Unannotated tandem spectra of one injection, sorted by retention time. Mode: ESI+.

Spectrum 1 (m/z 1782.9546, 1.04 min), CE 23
162.6126 79
162.7932 87
234.5114 91
504.5661 100
738.9589 99

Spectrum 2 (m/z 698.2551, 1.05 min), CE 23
84.0501 54
104.0885 41
239.0954 100
250.9554 49
295.1040 57
316.2690 44
369.1220 98
656.2173 41

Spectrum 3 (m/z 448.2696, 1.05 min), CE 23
62.0522 92
92.9529 93
125.9114 92
133.1151 91
184.2265 88
186.0296 90
381.0777 100

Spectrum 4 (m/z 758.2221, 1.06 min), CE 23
149.0452 11
167.0552 13
201.0553 6
221.0845 17
225.0430 9
239.0955 21
281.0511 41
295.1035 8
299.0613 100
341.0186 11
355.0692 48
359.0282 44
415.0354 42
429.0887 69
429.1238 8
503.1078 57
731.4027 7
758.2228 13

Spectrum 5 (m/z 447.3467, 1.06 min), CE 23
66.0214 65
150.9892 69
192.1451 74
444.2751 100

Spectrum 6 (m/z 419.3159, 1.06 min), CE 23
71.0922 83
84.0558 82
96.9011 90
222.8698 100
266.1794 81
282.9056 90

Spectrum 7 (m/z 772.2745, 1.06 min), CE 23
80.9479 100
99.8563 56
107.9668 61
112.9633 59
202.0887 96
239.0951 83
279.3099 76
295.1025 75
308.8934 60
317.9977 67
325.9577 60
407.1295 56
469.6879 63
724.6996 59

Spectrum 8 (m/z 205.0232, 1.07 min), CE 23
80.0335 10
88.9782 18
88.9989 10
94.1209 10
104.0162 12
205.0233 100

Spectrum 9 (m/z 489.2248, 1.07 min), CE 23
53.1891 6
69.5350 7
103.3876 8
107.6260 7
151.7218 7
168.5113 7
198.0191 7
204.6455 7
376.6336 8
420.0344 7
489.2254 100

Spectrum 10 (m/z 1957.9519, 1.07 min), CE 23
162.4048 61
249.7715 66
282.3770 66
339.0729 73
439.8511 66
764.5416 85
1189.0444 70
1228.6670 87
1260.6012 82
1589.7087 100
1677.8464 71
1870.2859 75
1913.7836 87

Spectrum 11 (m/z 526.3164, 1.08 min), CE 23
178.9260 92
194.1933 100
224.1969 94
250.9972 90
255.3102 94
305.9678 90
314.0849 97
339.9858 98
387.7671 90
451.4021 92
460.9931 90

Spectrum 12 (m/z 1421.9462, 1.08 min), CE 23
469.1648 90
649.3864 75
1000.0430 100
1332.5828 95

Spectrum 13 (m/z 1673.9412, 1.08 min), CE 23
151.9900 76
193.4829 76
259.4603 100
275.0456 77
366.6889 84
439.7018 76
451.6634 95
908.0439 86
1026.2740 98
1156.0295 85

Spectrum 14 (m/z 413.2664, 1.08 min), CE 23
89.0413 21
89.8983 21
89.9971 23
225.2325 21
282.9734 22
342.8614 21
413.2672 100

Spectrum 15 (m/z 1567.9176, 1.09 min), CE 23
152.0584 90
162.2426 99
171.2346 82
197.0294 91
228.9418 93
232.5712 100
264.7530 90
337.8582 85
341.8304 81
495.6051 85
601.2182 91
679.4230 100
751.9127 92
1030.6405 91

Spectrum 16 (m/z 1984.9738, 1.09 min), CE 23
170.2166 57
182.7364 54
202.0888 100
337.8391 60
688.0056 58
1379.3273 61
1794.0907 77

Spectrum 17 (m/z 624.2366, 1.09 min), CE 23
81.7075 74
94.0183 74
111.8769 67
209.6432 73
212.7223 68
226.6703 72
239.0953 100

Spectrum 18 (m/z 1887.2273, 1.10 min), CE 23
169.7582 78
202.0889 100
309.8972 68
367.8783 67
1271.0314 82

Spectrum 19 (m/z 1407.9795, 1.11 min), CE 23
147.9384 83
170.8280 89
253.1904 84
310.1332 95
339.3811 87
391.3709 97
541.5598 90
687.2582 100
1137.0802 89

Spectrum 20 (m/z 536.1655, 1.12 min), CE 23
84.0983 27
164.8847 27
204.7885 28
280.0662 26
281.0514 29
299.0616 100
395.2870 22
415.0367 48
503.1055 42

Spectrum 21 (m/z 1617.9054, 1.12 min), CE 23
152.7306 50
158.5243 49
197.0676 47
202.0888 100
245.2367 55
260.0436 47
288.9223 55
679.8581 47
695.6425 51
925.6625 52
937.3359 54
1186.4147 52
1222.1023 53
1452.1484 63
1510.6290 48

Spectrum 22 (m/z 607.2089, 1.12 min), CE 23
79.0283 100
88.9783 100
103.1267 93
150.0105 88
171.9945 74
211.1642 90
527.3349 82
560.4167 100

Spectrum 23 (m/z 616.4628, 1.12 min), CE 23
65.0965 100
68.1346 88
107.4656 92
124.0067 83
146.6550 88

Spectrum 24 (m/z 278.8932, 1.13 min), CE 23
64.9914 100
166.0627 87
169.0210 98

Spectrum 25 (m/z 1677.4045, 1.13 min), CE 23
151.3584 66
159.9759 67
185.4473 66
201.6684 76
241.8708 66
719.2769 100
943.4532 77
1040.9203 90
1205.3400 77

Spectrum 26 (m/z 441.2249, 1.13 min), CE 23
104.1224 4
106.1036 5
106.8460 4
153.8115 4
168.8540 4
441.2241 100

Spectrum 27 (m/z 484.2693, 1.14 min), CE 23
63.9114 54
76.0703 47
176.2234 54
202.0889 96
202.1846 57
220.7493 53
232.0901 49
322.7833 49
367.1033 51
484.2753 100

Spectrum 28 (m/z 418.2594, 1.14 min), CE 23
106.9176 91
114.8773 98
122.1151 94
123.9199 93
209.2448 100
328.8912 94

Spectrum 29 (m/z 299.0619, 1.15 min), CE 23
56.0844 93
65.9648 78
72.0197 83
149.0192 100
245.9944 86
277.0884 80

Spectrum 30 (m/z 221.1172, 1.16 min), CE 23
90.9767 23
138.0568 5
146.1138 6
210.8812 5
221.1170 100

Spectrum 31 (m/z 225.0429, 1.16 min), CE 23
98.9265 25
149.1416 29
164.0008 24
225.0430 100

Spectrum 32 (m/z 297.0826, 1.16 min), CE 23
107.1389 82
122.0012 81
137.1593 80
201.0736 79
255.1711 87
279.6977 100

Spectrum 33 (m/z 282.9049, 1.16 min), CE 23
58.6539 100
78.8520 99
80.5318 92
116.3213 87

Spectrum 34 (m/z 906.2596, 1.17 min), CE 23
113.0002 47
355.0720 100
583.2240 51
675.3884 52

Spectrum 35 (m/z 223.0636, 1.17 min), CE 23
71.0144 13
84.9806 14
150.8561 15
202.0655 24
223.0637 100

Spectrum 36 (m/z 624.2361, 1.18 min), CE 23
77.9833 78
93.0453 75
245.2577 83
439.4349 100
563.9792 80

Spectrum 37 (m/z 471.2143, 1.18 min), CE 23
59.0852 25
240.0048 27
249.1374 25
294.7581 28
471.2142 100

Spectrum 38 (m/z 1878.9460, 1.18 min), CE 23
190.6832 60
202.0657 100
204.1443 59
219.7546 53
263.3183 53
319.0359 49
383.6610 51
444.8676 53
467.5090 54
536.3802 54
659.7452 50
808.8400 61
1260.0040 68

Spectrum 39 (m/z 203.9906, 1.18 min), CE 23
105.1149 13
109.9349 14
134.0673 18
200.0745 15
203.9905 100

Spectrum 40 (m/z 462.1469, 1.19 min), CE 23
168.9415 76
195.0408 76
240.2761 79
246.0552 73
312.9710 100
334.9102 75
445.5066 81

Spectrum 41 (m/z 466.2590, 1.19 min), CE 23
125.9901 74
197.8372 97
203.1284 88
265.2282 100
419.4002 93

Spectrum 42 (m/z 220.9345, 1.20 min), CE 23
52.0699 24
90.9766 100
103.0349 30

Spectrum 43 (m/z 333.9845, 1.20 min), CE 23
55.0667 89
74.9493 86
86.0011 100
98.1291 88
119.8473 84

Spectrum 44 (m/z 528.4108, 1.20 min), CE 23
56.0736 74
129.0045 82
263.7200 86
521.1597 100

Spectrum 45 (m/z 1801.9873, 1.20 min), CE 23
160.0784 57
172.6001 50
202.0656 100
249.6872 61
389.9254 53
426.8871 51
780.2858 62
824.2153 55
892.5173 60
1314.7938 59
1451.2754 65

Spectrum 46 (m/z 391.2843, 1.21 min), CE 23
57.2597 79
162.9354 77
185.5413 76
226.0546 78
232.6774 100
360.4312 77

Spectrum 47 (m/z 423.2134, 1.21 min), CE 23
67.8478 7
75.3021 6
84.3112 6
86.2034 6
90.2195 7
125.6197 6
215.2633 7
423.2140 100

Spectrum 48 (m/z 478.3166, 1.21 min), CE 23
56.3138 98
62.5878 92
64.2728 95
75.5773 97
85.7483 78
87.4730 93
89.4712 92
107.1262 84
147.5375 100
172.1869 81
214.7123 98
312.3478 87

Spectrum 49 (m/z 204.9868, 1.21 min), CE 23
88.9780 26
94.0185 10
193.9919 12
204.9868 100

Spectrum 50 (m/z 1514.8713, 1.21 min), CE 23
198.2618 83
303.3019 87
409.9858 83
950.4468 87
1041.0546 100

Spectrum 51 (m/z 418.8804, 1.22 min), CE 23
51.9431 48
159.8735 58
197.2318 48
202.0657 100
309.0239 47

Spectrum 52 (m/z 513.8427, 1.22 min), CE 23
59.2141 92
61.1038 97
71.1100 100
86.5002 87
104.1774 94
113.2540 100
135.2205 94
151.4930 100
250.8772 87
454.6988 91

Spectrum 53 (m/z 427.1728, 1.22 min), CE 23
63.5203 15
70.3378 14
75.2058 14
78.1816 17
210.9440 17
427.1732 100

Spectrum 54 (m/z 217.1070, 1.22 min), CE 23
52.0474 20
155.0701 28
161.9182 20
217.1062 100

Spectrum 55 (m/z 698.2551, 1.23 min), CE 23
81.9233 37
97.0050 39
184.8347 35
189.9435 38
239.0945 41
249.1096 37
295.1036 100
347.1967 36
384.3968 40
459.1388 36
521.8267 39
619.1621 35

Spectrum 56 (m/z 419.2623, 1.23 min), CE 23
65.8872 100
90.0259 98
95.0605 98
122.0949 99
144.8684 93
147.0746 100
188.1943 91

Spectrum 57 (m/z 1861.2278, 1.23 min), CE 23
322.3631 71
1017.4817 75
1114.9030 81
1394.2345 100
1643.1505 81
1827.5753 84

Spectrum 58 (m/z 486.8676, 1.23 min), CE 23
60.0085 86
60.9947 72
96.9596 81
101.0295 100
124.9051 83
193.0095 91
199.9438 87
204.2202 79
435.3727 99

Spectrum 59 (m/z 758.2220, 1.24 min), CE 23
149.0448 8
167.0552 5
221.0844 9
225.0433 6
239.0947 19
281.0509 24
285.8321 4
295.1030 5
299.0617 100
341.0181 10
355.0694 35
359.0284 26
415.0355 27
420.7955 4
429.0883 56
503.1081 45
701.6296 5
758.2159 7

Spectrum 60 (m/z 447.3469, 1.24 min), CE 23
56.6518 81
61.4219 84
73.2420 79
73.6109 98
95.8499 81
106.1788 84
115.3893 78
116.2603 85
222.6533 77
225.8669 78
313.2970 100

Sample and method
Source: Homo sapiens
Instrument: Thermo Orbitrap Exploris 240
Strain: HFF-hTERT fibroblasts
Treatment: HCMV infection (TB40/E-GFP)
Material: cultured fibroblast cells
Time: 24 hours post infection
Sample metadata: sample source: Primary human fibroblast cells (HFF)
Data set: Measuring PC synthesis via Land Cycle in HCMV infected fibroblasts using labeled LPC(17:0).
